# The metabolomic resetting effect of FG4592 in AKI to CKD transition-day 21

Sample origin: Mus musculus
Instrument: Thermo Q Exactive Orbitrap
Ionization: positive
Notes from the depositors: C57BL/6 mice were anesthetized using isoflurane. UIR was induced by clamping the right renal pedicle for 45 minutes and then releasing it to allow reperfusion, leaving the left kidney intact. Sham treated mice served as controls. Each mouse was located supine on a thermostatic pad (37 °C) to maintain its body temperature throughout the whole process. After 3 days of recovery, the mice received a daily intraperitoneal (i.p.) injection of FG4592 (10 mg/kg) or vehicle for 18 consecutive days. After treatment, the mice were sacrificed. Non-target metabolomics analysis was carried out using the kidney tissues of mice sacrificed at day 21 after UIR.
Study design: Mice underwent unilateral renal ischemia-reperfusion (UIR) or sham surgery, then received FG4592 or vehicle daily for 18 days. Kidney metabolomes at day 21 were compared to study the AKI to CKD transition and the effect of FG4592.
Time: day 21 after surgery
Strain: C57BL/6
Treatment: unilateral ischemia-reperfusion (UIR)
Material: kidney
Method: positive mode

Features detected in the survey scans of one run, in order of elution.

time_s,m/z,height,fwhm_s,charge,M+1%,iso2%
98,168.1,4.1e5,15,-,-,-
98,121.1,4.1e5,17,-,-,-
98,546.2,3.3e5,8,-,-,-
98,265.2,2.4e5,8,-,-,-
99,152.1,2.6e6,5,-,-,-
99,190.1,2.0e6,7,-,-,-
99,126.0,1.9e6,16,-,-,-
99,324.1,1.5e6,5,-,-,-
99,178.1,6.3e5,7,1,22,-
99,330.1,4.6e5,5,-,-,-
99,202.1,3.8e5,7,-,-,-
99,201.0,3.8e5,8,-,-,-
99,215.1,3.8e5,8,-,-,-
99,214.1,3.6e5,5,-,-,-
99,155.0,2.7e5,5,-,-,-
99,299.1,2.1e5,5,-,-,-
99,360.2,2.1e5,9,-,-,-
99,141.0,1.7e5,29,-,-,-
101,192.1,1.4e6,7,-,-,-
101,130.1,1.1e6,7,-,-,-
101,172.1,9.0e5,7,-,-,-
101,218.1,9.0e5,5,-,-,-
101,222.1,8.7e5,5,-,-,-
101,171.1,8.3e5,4,-,-,-
101,114.1,6.7e5,15,-,-,-
101,324.2,5.6e5,5,-,-,-
101,133.1,4.2e5,8,-,-,-
101,244.1,2.5e5,8,-,-,-
101,339.1,2.2e5,8,-,-,-
101,217.2,2.1e5,10,-,-,-
101,242.1,1.6e5,12,-,-,-
102,88.0,2.6e6,4,-,-,-
102,144.1,2.2e6,8,-,-,-
102,128.1,1.6e6,10,-,-,-
102,139.1,1.2e6,5,-,-,-
102,151.1,7.5e5,14,-,-,-
102,306.1,7.3e5,7,1,29,-
102,112.0,6.2e5,7,-,-,-
102,178.1,6.0e5,7,1,23,-
102,255.1,5.8e5,8,-,-,-
102,231.1,5.7e5,8,-,-,-
102,139.1,5.3e5,5,-,-,-
102,277.0,5.3e5,7,-,-,-
102,247.1,5.2e5,5,-,-,-
102,237.2,4.3e5,12,-,-,-
102,99.1,4.2e5,14,-,-,-
102,88.0,3.8e5,54,-,-,-
102,219.1,3.5e5,12,-,-,-
102,185.1,2.8e5,14,-,-,-
102,211.9,2.6e5,26,-,-,-
102,84.1,2.5e5,42,-,-,-
102,201.1,2.5e5,11,-,-,-
102,305.1,2.4e5,9,-,-,-
102,179.1,2.4e5,37,-,-,-
102,264.1,2.4e5,9,-,-,-
102,183.1,1.8e5,23,-,-,-
103,232.1,2.2e6,7,-,-,-
103,116.1,1.8e6,6,-,-,-
103,204.1,1.7e6,10,1,6,14
103,126.0,1.5e6,14,-,-,-
103,198.1,1.4e6,10,-,-,-
103,171.1,1.1e6,8,-,-,-
103,199.2,7.7e5,20,1,21,-
103,229.1,6.7e5,4,-,-,-
103,289.2,5.9e5,7,-,-,-
103,129.1,5.4e5,35,-,-,-
103,223.1,4.7e5,10,-,-,-
103,317.1,3.1e5,17,-,-,-
103,313.3,1.7e5,17,-,-,-
103,185.1,1.5e5,7,-,-,-
105,176.1,1.8e6,6,1,9,-
105,171.1,1.6e6,7,-,-,-
105,141.1,1.3e6,6,-,-,-
105,292.1,8.1e5,12,-,-,-
105,222.1,7.6e5,6,-,-,-
105,198.1,6.1e5,8,-,-,-
105,159.1,6.0e5,6,-,-,-
105,127.0,5.6e5,11,-,-,-
105,238.0,5.5e5,7,-,-,-
105,151.1,4.7e5,6,-,-,-
105,277.1,4.5e5,8,-,-,-
105,153.1,4.4e5,27,-,-,-
105,117.1,3.4e5,11,-,-,-
105,153.1,3.3e5,28,-,-,-
106,155.1,2.5e6,10,1,12,-
106,173.1,2.3e6,6,-,-,-
106,176.1,2.3e6,4,1,8,-
106,159.0,1.6e6,27,-,-,-
106,188.1,1.5e6,6,-,-,-
106,119.1,9.6e5,21,-,-,-
106,147.1,9.6e5,4,-,-,-
106,220.1,7.5e5,6,-,-,-
106,216.1,6.0e5,7,-,-,-
106,134.0,5.8e5,17,-,-,-
106,101.1,3.3e5,13,-,-,-
106,285.1,3.3e5,9,-,-,-
106,115.1,2.4e5,11,-,-,-
106,99.5,2.1e5,18,-,-,-
106,100.1,1.7e5,15,-,-,-
108,213.1,2.3e6,4,1,14,-
108,263.1,2.1e6,6,-,-,-
108,204.1,2.1e6,6,-,-,-
108,247.2,1.8e6,6,1,24,22
108,185.1,1.8e6,6,-,-,-
108,164.1,1.3e6,6,-,-,-
108,221.0,9.9e5,6,-,-,-
108,203.1,9.2e5,7,-,-,-
108,292.1,8.5e5,7,-,-,-
108,169.1,7.8e5,6,-,-,-
108,158.1,7.8e5,11,-,-,-
108,233.1,7.2e5,7,-,-,-
108,146.0,6.7e5,6,-,-,-
108,248.1,6.6e5,6,-,-,-
108,186.1,6.5e5,9,-,-,-
108,164.0,6.1e5,6,-,-,-
108,140.1,6.1e5,7,-,-,-
108,320.1,5.6e5,6,-,-,-
108,274.1,4.9e5,7,-,-,-
108,182.1,4.2e5,10,-,-,-
108,117.1,2.7e5,28,-,-,-
108,155.1,1.8e5,19,-,-,-
108,181.1,1.8e5,18,-,-,-
109,170.1,2.2e6,7,-,-,-
109,120.1,1.9e6,6,-,-,-
109,88.1,1.5e6,6,-,-,-
109,235.1,1.5e6,6,-,-,-
109,249.1,1.3e6,6,-,-,-
109,187.1,1.3e6,7,-,-,-
109,141.1,1.2e6,6,-,-,-
109,127.0,1.1e6,26,-,-,-
109,183.1,1.1e6,6,-,-,-
109,262.1,1.0e6,6,1,29,-
109,130.1,9.6e5,6,-,-,-
109,213.1,8.2e5,6,-,-,-
109,164.1,7.8e5,6,1,15,-
109,140.1,7.6e5,9,-,-,-
109,199.1,6.9e5,9,-,-,-
109,183.1,5.4e5,7,-,-,-
109,212.1,5.1e5,10,-,-,-
109,211.1,4.3e5,7,-,-,-
109,221.1,4.1e5,13,-,-,-
109,137.1,4.0e5,16,-,-,-
109,110.1,3.5e5,103,-,-,-
109,140.1,3.5e5,11,-,-,-
109,188.1,3.1e5,9,-,-,-
109,167.1,2.8e5,19,-,-,-
111,104.1,2.7e6,13,-,-,-
111,137.0,2.5e6,23,-,-,-
111,224.1,1.3e6,18,-,-,-
111,194.1,6.5e5,15,-,-,-
111,173.0,5.1e5,7,-,-,-
111,167.1,4.0e5,19,-,-,-
111,145.1,1.6e5,13,-,-,-
112,123.1,1.4e6,35,-,-,-
112,127.1,9.5e5,7,-,-,-
112,126.1,9.4e5,28,-,-,-
112,114.1,8.5e5,26,-,-,-
112,114.1,7.1e5,13,-,-,-
112,186.1,4.8e5,13,-,-,-
114,145.1,2.7e6,6,-,-,-
114,262.1,2.0e6,6,-,-,-
114,160.0,7.7e5,29,-,-,-
114,180.1,4.1e5,19,-,-,-
114,271.1,1.7e5,9,-,-,-
114,333.1,1.6e5,6,-,-,-
115,172.1,1.4e6,9,1,15,-
115,111.1,7.2e5,15,-,-,-
115,174.1,6.9e5,9,-,-,-
115,191.1,6.8e5,9,-,-,-
115,146.1,6.5e5,6,-,-,-
115,301.1,5.3e5,27,-,-,-
115,120.1,4.3e5,13,-,-,-
115,99.1,4.2e5,24,-,-,-
115,156.0,3.7e5,31,-,-,-
115,140.1,3.2e5,8,-,-,-
115,200.1,3.0e5,16,-,-,-
115,143.1,2.8e5,16,-,-,-
115,147.1,2.7e5,15,-,-,-
115,221.2,1.8e5,9,-,-,-
117,128.1,1.5e6,21,-,-,-
117,153.1,1.3e6,6,-,-,-
117,201.1,7.6e5,8,-,-,-
117,322.0,4.0e5,8,-,-,-
117,127.1,3.9e5,11,-,-,-
117,428.1,3.0e5,23,-,-,-
117,187.1,2.7e5,20,-,-,-
117,351.1,2.2e5,6,-,-,-
117,211.1,1.9e5,18,-,-,-
117,185.2,1.6e5,15,-,-,-
118,205.1,2.6e6,6,1,14,-
118,112.1,2.4e6,5,-,-,-
118,160.1,1.6e6,6,-,-,-
118,283.1,1.0e6,8,-,-,-
118,154.1,7.3e5,5,-,-,-
118,248.1,6.5e5,8,-,-,-
118,194.1,5.7e5,6,-,-,-
118,256.1,4.9e5,5,-,-,-
118,210.1,4.8e5,10,1,17,-
118,237.2,4.6e5,21,-,-,-
118,218.1,3.8e5,8,-,-,-
